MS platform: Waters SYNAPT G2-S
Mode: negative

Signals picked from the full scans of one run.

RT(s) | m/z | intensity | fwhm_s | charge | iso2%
101 | 125.024 | 1.8e4 | 6 | 1 | -
101 | 173.092 | 5.6e3 | 5 | - | -
101 | 605.116 | 4.9e3 | 4 | - | -
102 | 203.000 | 3.8e4 | 7 | - | -
102 | 331.063 | 1.9e4 | 6 | 1 | -
102 | 283.138 | 9.7e3 | 3 | - | -
102 | 191.055 | 6.6e3 | 5 | - | -
102 | 549.101 | 6.1e3 | 7 | - | -
102 | 323.035 | 5.4e3 | 7 | - | -
102 | 177.021 | 4.8e3 | 3 | - | -
102 | 248.969 | 4.5e3 | 3 | - | -
103 | 340.100 | 3.8e4 | 7 | - | -
103 | 173.044 | 6.1e3 | 4 | - | -
103 | 252.085 | 5.1e3 | 5 | - | -
104 | 175.024 | 1.8e4 | 8 | - | -
104 | 246.989 | 1.3e4 | 3 | 1 | -
104 | 249.059 | 1.1e4 | 3 | - | -
104 | 241.081 | 1.0e4 | 3 | - | -
104 | 235.080 | 6.9e3 | 3 | - | -
104 | 167.034 | 6.7e3 | 3 | - | -
105 | 380.057 | 3.1e5 | 4 | 1 | -
105 | 263.021 | 1.7e5 | 4 | 1 | -
105 | 113.024 | 3.8e4 | 5 | 1 | -
105 | 220.974 | 2.6e4 | 3 | - | -
105 | 477.118 | 2.0e4 | 3 | - | -
105 | 160.039 | 1.3e4 | 4 | - | -
105 | 204.029 | 9.7e3 | 3 | - | -
105 | 188.091 | 9.0e3 | 9 | 1 | -
105 | 183.065 | 5.5e3 | 4 | - | -
105 | 343.063 | 5.3e3 | 3 | - | -
105 | 294.062 | 4.7e3 | 5 | - | -
106 | 507.128 | 1.5e5 | 4 | - | -
106 | 229.117 | 3.6e4 | 4 | - | -
106 | 317.048 | 2.8e4 | 3 | 1 | -
106 | 183.029 | 1.7e4 | 4 | - | -
106 | 259.127 | 1.6e4 | 3 | - | -
106 | 139.039 | 6.9e3 | 4 | - | -
106 | 329.047 | 5.1e3 | 4 | - | -
107 | 365.014 | 8.6e4 | 3 | 1 | -
107 | 274.000 | 6.9e4 | 4 | - | -
107 | 161.044 | 5.8e4 | 3 | 1 | -
107 | 220.063 | 2.7e4 | 3 | - | -
107 | 401.104 | 2.1e4 | 3 | - | -
107 | 477.082 | 1.5e4 | 3 | - | -
107 | 188.985 | 1.4e4 | 5 | - | -
107 | 248.004 | 1.0e4 | 3 | - | -
107 | 337.024 | 1.0e4 | 3 | - | -
107 | 101.024 | 8.8e3 | 3 | - | -
107 | 164.070 | 5.7e3 | 5 | - | -
107 | 413.103 | 5.0e3 | 4 | - | -
108 | 295.127 | 1.5e5 | 3 | 1 | -
108 | 244.026 | 3.4e4 | 3 | - | -
108 | 206.995 | 2.8e4 | 5 | - | -
108 | 214.070 | 2.2e4 | 4 | - | -
108 | 144.066 | 1.8e4 | 3 | - | -
108 | 287.122 | 1.8e4 | 3 | - | -
108 | 179.034 | 1.2e4 | 6 | 1 | -
108 | 271.127 | 6.1e3 | 4 | - | -
108 | 277.036 | 5.5e3 | 3 | - | -
108 | 449.087 | 5.2e3 | 4 | - | -
109 | 218.102 | 1.5e5 | 4 | - | -
109 | 357.079 | 1.3e5 | 5 | - | -
109 | 232.974 | 1.3e5 | 4 | 1 | 4
109 | 324.090 | 3.0e4 | 3 | 1 | -
109 | 153.018 | 3.0e4 | 5 | 1 | -
109 | 263.075 | 2.8e4 | 3 | 1 | 28
109 | 137.023 | 1.8e4 | 5 | - | -
109 | 285.143 | 1.7e4 | 4 | - | -
109 | 165.031 | 9.6e3 | 4 | - | -
109 | 279.106 | 7.7e3 | 4 | - | -
109 | 258.042 | 5.5e3 | 7 | - | -
109 | 395.060 | 4.8e3 | 3 | - | -
110 | 315.069 | 1.0e5 | 7 | 1 | 2
110 | 233.011 | 9.8e4 | 4 | 1 | 3
110 | 218.995 | 7.1e4 | 5 | - | -
110 | 249.005 | 1.2e4 | 6 | - | -
110 | 277.000 | 1.0e4 | 5 | - | -
110 | 153.055 | 6.6e3 | 4 | - | -
110 | 197.044 | 6.0e3 | 5 | - | -
110 | 355.063 | 5.9e3 | 5 | - | -
110 | 339.071 | 5.6e3 | 7 | - | -
110 | 128.034 | 5.4e3 | 4 | - | -
112 | 261.005 | 6.8e5 | 4 | 1 | 3
112 | 246.990 | 6.0e5 | 4 | - | -
112 | 167.034 | 8.8e4 | 4 | 1 | -
112 | 203.001 | 2.6e4 | 4 | - | -
112 | 303.069 | 2.4e4 | 5 | 1 | -
112 | 152.011 | 1.4e4 | 6 | - | -
112 | 123.044 | 1.3e4 | 4 | - | -
112 | 181.049 | 8.8e3 | 5 | - | -
112 | 208.063 | 7.0e3 | 4 | - | -
112 | 305.031 | 4.8e3 | 6 | - | -
113 | 137.060 | 1.8e4 | 5 | - | -
113 | 308.078 | 1.2e4 | 3 | - | -
113 | 219.012 | 1.0e4 | 3 | - | -
114 | 230.995 | 1.9e6 | 4 | 1 | -
114 | 204.980 | 9.0e5 | 4 | 1 | 3
114 | 151.039 | 1.2e5 | 4 | 1 | -
114 | 125.024 | 7.6e4 | 4 | 1 | -
114 | 160.039 | 4.5e4 | 4 | - | -
